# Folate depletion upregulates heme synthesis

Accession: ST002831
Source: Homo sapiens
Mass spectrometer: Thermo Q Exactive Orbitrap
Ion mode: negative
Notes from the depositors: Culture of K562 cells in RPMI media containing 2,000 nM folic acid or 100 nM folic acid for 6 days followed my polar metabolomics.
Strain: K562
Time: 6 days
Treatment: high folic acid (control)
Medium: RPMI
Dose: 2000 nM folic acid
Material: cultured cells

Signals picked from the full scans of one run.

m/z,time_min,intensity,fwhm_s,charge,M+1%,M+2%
339.074,8.89,3.1e6,10,1,14,3
308.067,8.89,2.4e6,10,-,-,-
165.040,8.90,1.7e7,13,1,5,-
228.999,8.90,1.1e6,15,1,8,-
113.036,8.94,4.5e6,11,1,4,-
185.020,8.94,4.3e6,15,1,7,-
353.090,8.94,4.1e6,12,1,14,3
352.093,8.94,1.1e6,12,-,-,-
127.051,8.94,9.7e5,17,-,-,-
300.017,8.94,9.5e5,11,1,14,-
155.994,8.97,1.7e7,15,1,5,1
359.062,8.99,1.9e6,13,1,15,-
367.105,9.05,1.7e6,10,1,12,2
346.056,9.05,1.6e6,12,1,10,53
113.024,9.05,1.5e6,24,-,-,-
288.036,9.05,9.3e5,13,1,14,-
318.076,9.06,2.1e6,13,1,14,3
329.051,9.06,1.8e6,13,1,15,1
94.980,9.08,2.7e6,39,-,-,-
354.047,9.08,1.5e6,12,1,15,3
318.047,9.08,9.6e5,9,1,9,-
662.103,9.14,1.1e7,12,1,25,6
540.053,9.14,8.2e6,12,1,17,4
383.100,9.14,2.9e6,7,1,15,3
325.125,9.14,9.4e5,8,1,15,-
195.051,9.15,1.9e7,11,1,7,1
339.074,9.15,3.1e6,10,1,10,2
245.030,9.15,2.7e6,12,1,11,2
218.067,9.15,9.9e5,11,-,-,-
399.095,9.17,1.0e6,8,1,18,-
313.113,9.19,1.0e6,10,1,12,-
145.062,9.22,1.3e8,13,1,6,1
127.051,9.22,1.2e7,13,1,5,1
128.035,9.22,5.9e6,13,1,5,-
167.044,9.22,1.9e6,15,1,8,-
146.059,9.22,9.7e5,13,-,-,-
332.062,9.26,1.6e6,16,-,-,-
124.007,9.30,2.0e6,15,-,-,-
141.007,9.30,1.6e6,9,1,6,-
186.004,9.33,1.2e8,15,1,7,1
